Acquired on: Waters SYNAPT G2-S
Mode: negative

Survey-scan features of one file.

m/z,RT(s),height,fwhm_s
921.479,588,6.8e2,6
877.430,589,1.1e3,7
581.308,589,9.2e2,8
805.411,589,8.4e2,12
913.499,589,6.3e2,11
501.099,590,2.8e3,5
737.349,590,2.5e3,11
879.446,590,1.5e3,11
469.283,590,1.4e3,5
395.152,590,1.1e3,5
461.266,590,1.0e3,13
681.323,590,8.9e2,16
864.442,590,8.7e2,15
952.539,590,8.5e2,65
775.532,590,6.5e2,9
982.516,590,6.1e2,22
995.495,590,5.3e2,18
841.435,590,4.7e2,8
712.336,590,4.3e2,12
1052.784,591,3.6e3,5
699.243,591,3.2e3,9
765.341,591,3.0e3,8
863.427,591,2.8e3,26
271.227,591,2.1e3,11
781.409,591,2.0e3,14
739.235,591,1.6e3,8
917.531,591,1.4e3,8
767.358,591,1.3e3,21
983.529,591,1.0e3,22
924.507,591,9.6e2,8
943.476,591,7.8e2,20
1090.801,591,7.1e2,19
824.419,591,6.8e2,13
833.406,591,6.2e2,22
707.339,591,6.2e2,10
279.163,591,5.5e2,18
183.012,591,5.5e2,8
794.379,591,5.4e2,16
743.361,591,3.8e2,11
489.276,592,3.4e3,9
797.277,592,1.6e3,8
308.215,592,1.3e3,20
1096.754,592,1.2e3,11
929.502,592,8.8e2,31
907.478,592,8.8e2,29
513.309,592,7.0e2,5
920.468,592,6.1e2,13
1084.755,592,6.1e2,19
938.493,592,5.3e2,20
735.291,592,4.5e2,6
1062.772,593,2.6e3,19
373.202,593,2.4e3,19
927.520,593,1.4e3,11
445.132,593,7.9e2,14
905.495,593,7.6e2,11
751.405,593,7.3e2,9
548.298,593,5.9e2,7
850.478,593,5.7e2,6
661.434,593,3.6e2,12
464.277,595,2.6e3,5
614.330,595,2.5e3,6
341.205,595,2.4e3,10
858.519,595,1.0e3,21
864.423,595,1.0e3,22
606.303,595,1.0e3,22
805.374,595,9.0e2,18
795.399,595,8.6e2,8
793.532,595,6.4e2,6
729.379,595,5.9e2,13
627.359,595,5.5e2,20
419.256,595,5.2e2,8
881.504,595,5.0e2,12
687.541,595,4.9e2,10
305.248,596,2.7e3,6
949.523,596,2.5e3,98
351.221,596,2.1e3,8
819.567,596,9.1e2,23
405.140,596,8.9e2,9
648.314,596,6.8e2,13
1110.770,596,6.8e2,12
980.501,596,6.1e2,30
946.495,596,5.9e2,10
935.536,596,5.7e2,7
552.329,597,2.3e3,4
510.283,597,1.8e3,8
853.573,597,1.5e3,20
568.360,597,8.1e2,7
337.238,597,6.9e2,6
777.379,597,6.3e2,10
711.369,598,2.5e3,13
317.213,598,1.3e3,10
492.307,598,1.0e3,4
772.512,598,8.1e2,6
625.333,598,7.0e2,10
777.384,598,6.3e2,14
840.491,598,4.0e2,11
939.504,599,1.4e3,18
919.480,599,1.4e3,36
818.550,599,1.1e3,22
779.570,599,8.0e2,11
794.529,599,7.7e2,13
893.499,599,7.6e2,7
899.571,599,5.7e2,18
756.554,599,5.5e2,17
648.351,599,5.4e2,10
695.339,600,2.6e3,15
608.317,600,2.3e3,5
838.557,600,1.8e3,5
417.216,600,1.6e3,16
530.301,600,1.5e3,3
835.533,600,8.6e2,7
620.320,600,7.5e2,21
817.573,600,6.9e2,14
619.325,600,6.8e2,10
763.401,600,5.6e2,13
843.506,600,4.8e2,8
849.437,601,3.9e3,11
387.214,601,2.7e3,8
814.550,601,2.4e3,8
774.506,601,1.2e3,50
746.556,601,8.5e2,126
891.450,601,8.4e2,13
868.531,601,6.3e2,11
873.476,601,5.8e2,17
997.510,601,5.7e2,45
859.526,601,5.6e2,8
933.499,601,4.4e2,17
584.318,602,3.2e3,4
923.491,602,1.7e3,20
935.472,602,1.1e3,21
735.370,602,8.7e2,33
662.366,602,7.6e2,8
690.360,602,7.5e2,12
891.492,602,5.9e2,7
819.392,602,5.7e2,11
820.557,602,5.6e2,13
395.247,603,1.8e3,7
901.556,603,9.2e2,21
749.350,603,8.8e2,16
676.382,603,8.5e2,11
742.384,603,8.3e2,13
736.368,603,8.3e2,37
862.558,603,6.3e2,17
633.339,603,5.6e2,8
814.520,603,5.5e2,9
832.504,603,5.1e2,18
967.534,604,2.8e3,44
409.235,604,2.1e3,13
305.248,604,1.8e3,7
321.210,604,1.7e3,11
922.487,604,1.5e3,33
793.558,604,1.1e3,9
416.283,604,1.1e3,7
874.567,604,8.9e2,29
791.358,604,6.5e2,13
807.577,604,5.5e2,20
941.516,604,5.3e2,9
889.507,604,4.2e2,13
868.502,604,3.9e2,5
840.526,604,3.9e2,9
848.541,606,3.5e3,64
809.406,606,1.6e3,18
923.475,606,1.0e3,14
817.550,606,9.3e2,19
899.519,606,8.9e2,30
763.363,606,7.9e2,9
778.499,606,5.0e2,13
850.485,606,4.9e2,8
874.555,606,4.9e2,11
748.566,606,4.8e2,16
640.345,607,2.0e3,7
439.273,607,9.0e2,9
682.356,607,8.1e2,8
936.478,607,7.3e2,29
794.523,607,5.6e2,6
792.393,607,5.4e2,22
738.387,607,5.2e2,22
721.354,608,1.3e3,25
893.473,608,6.1e2,4
632.318,608,5.2e2,13
816.565,609,1.9e3,7
867.458,609,1.3e3,9
953.547,609,6.4e2,6
345.243,610,1.3e3,11
979.498,610,1.1e3,68
934.532,610,9.9e2,76
954.597,611,1.8e3,5
557.320,611,1.5e3,4
495.745,611,1.4e3,4
786.531,611,1.2e3,4
838.436,611,6.2e2,8
828.492,611,4.4e2,12
481.257,612,3.4e3,4
508.304,612,1.9e3,7
522.319,612,1.7e3,8
584.356,612,1.5e3,5
751.544,612,1.5e3,52
532.299,612,1.4e3,4
935.480,612,1.3e3,14
834.526,612,1.2e3,12
322.247,612,7.2e2,9
922.536,612,4.9e2,10
659.353,612,4.4e2,8
608.317,613,3.2e3,6
819.427,613,1.7e3,16
818.574,613,1.2e3,10
776.401,613,8.4e2,23
838.556,613,7.4e2,10
391.225,613,7.2e2,11
112.986,613,6.7e2,4
873.485,613,5.7e2,13
830.510,613,5.5e2,4
581.310,613,5.2e2,14
606.343,613,5.2e2,15
563.297,613,5.1e2,7
853.484,613,4.0e2,14
638.275,614,3.5e3,3
610.334,614,3.1e3,6
776.522,614,1.4e3,25
911.508,614,1.2e3,26
487.261,614,1.1e3,9
616.325,614,6.8e2,11
632.356,614,4.9e2,6
858.521,615,1.2e3,6
814.542,615,1.2e3,9
466.294,615,7.5e2,6
897.481,615,7.4e2,22
646.336,615,6.4e2,11
927.520,615,4.8e2,10
502.292,617,2.9e3,8
297.243,617,2.0e3,5
307.223,617,1.4e3,19
919.548,617,8.8e2,70
820.563,617,8.3e2,16
949.531,618,2.1e3,9
620.354,618,1.0e3,12
912.513,618,6.9e2,13
898.503,618,6.7e2,13
590.313,618,6.5e2,8
760.489,619,2.8e3,22
750.541,619,2.6e3,23
900.558,619,2.4e3,24
295.228,619,1.6e3,17
948.512,619,1.4e3,35
896.474,619,1.2e3,9
966.523,619,1.1e3,54
946.496,619,1.0e3,21
844.506,619,8.3e2,6
955.602,619,7.9e2,100
881.503,619,6.1e2,21
980.507,619,5.8e2,12
914.464,619,5.0e2,10
933.526,620,1.9e3,48
900.502,620,1.3e3,10
817.440,620,1.0e3,4
524.275,620,1.0e3,6
806.496,620,9.6e2,4
497.288,620,8.1e2,18
721.365,620,7.6e2,14
811.517,620,7.0e2,11
821.441,620,6.5e2,8
905.462,620,6.2e2,5
906.465,620,5.9e2,6
674.365,620,5.4e2,13
465.302,620,5.4e2,17
888.447,621,3.2e3,34
576.224,621,2.6e3,4
903.487,621,2.0e3,20
877.501,621,1.9e3,43
950.525,621,1.4e3,30
680.340,621,1.3e3,13
618.210,621,1.2e3,4
905.498,621,1.2e3,11
819.560,621,8.8e2,39
435.251,621,7.3e2,23
944.482,621,6.5e2,18
774.382,621,6.2e2,9
952.542,621,6.1e2,6
621.358,621,5.8e2,11
832.512,621,5.8e2,11
840.473,621,4.2e2,11
739.401,622,2.1e3,11
945.492,622,1.5e3,42
720.371,622,1.5e3,11
901.562,622,1.2e3,17
961.488,622,1.2e3,27
873.472,622,1.0e3,18
750.506,622,8.4e2,30
742.390,622,8.3e2,19
915.518,622,8.1e2,53
490.280,622,7.0e2,16
279.164,622,6.0e2,13
777.524,622,4.8e2,6
504.309,623,3.1e3,4
556.316,623,1.7e3,5
981.512,623,1.3e3,50
893.463,623,7.7e2,15
909.495,623,7.7e2,33
744.406,623,4.5e2,6
634.332,624,2.7e3,5
840.575,624,1.9e3,7
951.536,624,1.6e3,45
507.272,624,1.2e3,4
857.605,624,9.0e2,63
505.272,624,8.4e2,7
479.256,624,7.2e2,10
656.353,624,5.4e2,8
874.570,625,1.3e3,9
321.239,625,1.1e3,9
560.298,625,1.0e3,12
722.382,625,8.1e2,11
596.322,625,8.0e2,6
861.511,625,6.0e2,50
706.358,625,4.8e2,8
889.454,626,2.3e3,38
534.262,626,1.8e3,8
524.334,626,1.8e3,7
464.314,626,1.8e3,4
779.561,626,1.2e3,77
775.401,626,7.5e2,18
734.384,626,6.8e2,30
577.313,626,5.8e2,12
835.531,626,4.2e2,7
684.348,626,4.1e2,8
624.312,628,1.2e3,10
833.439,628,1.2e3,11
1076.791,628,8.6e2,19
860.428,628,8.1e2,14
592.327,628,6.5e2,8
638.329,628,6.4e2,31
458.258,628,6.0e2,7
922.479,628,5.8e2,7
900.525,628,5.6e2,16
687.542,628,4.9e2,11
526.350,629,3.6e3,5
466.329,629,2.5e3,5
807.427,629,7.8e2,15
925.491,629,6.6e2,16
550.313,629,6.1e2,8
910.430,629,5.3e2,11
465.303,629,5.0e2,6
860.507,629,4.7e2,9
913.506,629,4.5e2,11
613.334,629,4.0e2,5
669.360,630,1.6e3,11
833.597,630,8.3e2,50
894.468,630,4.0e2,6
678.358,631,3.5e3,12
347.258,631,2.2e3,8
878.497,631,1.0e3,10
152.996,631,9.4e2,13
897.499,631,6.0e2,12
634.372,631,4.9e2,10
694.356,631,4.7e2,10
1028.512,631,4.7e2,25
678.360,632,2.9e3,15
624.223,632,2.2e3,13
763.403,632,1.5e3,17
930.499,632,9.3e2,40
794.532,632,7.9e2,33
574.312,632,6.8e2,5
889.500,632,5.6e2,30
501.280,632,4.6e2,6
776.548,633,1.3e3,14
387.217,633,1.2e3,12
872.554,633,8.5e2,25
861.419,633,8.4e2,14
817.576,633,8.1e2,14
842.485,633,7.2e2,6
624.349,633,6.7e2,5
765.383,633,6.2e2,11
943.479,633,4.2e2,8
663.393,634,2.5e3,4
365.269,634,2.4e3,5
965.519,634,2.4e3,45
501.245,634,2.2e3,7
709.397,634,1.4e3,4
981.514,634,1.4e3,24
898.495,634,9.9e2,8
869.476,634,8.7e2,19
917.478,634,4.7e2,11
562.223,635,3.8e3,5
902.537,635,7.6e2,8
632.354,635,6.0e2,10
828.470,635,5.3e2,14
393.239,635,4.5e2,6
532.339,636,3.2e3,5
736.520,636,2.1e3,28
760.489,636,1.7e3,21
297.242,636,1.5e3,8
269.249,636,1.2e3,5
525.243,636,1.1e3,6
903.518,636,8.9e2,25
642.362,636,6.6e2,8
834.420,636,5.9e2,34
853.482,636,5.7e2,47
893.499,636,4.9e2,18
841.578,636,4.0e2,12
963.504,637,2.2e3,55
921.494,637,1.5e3,19
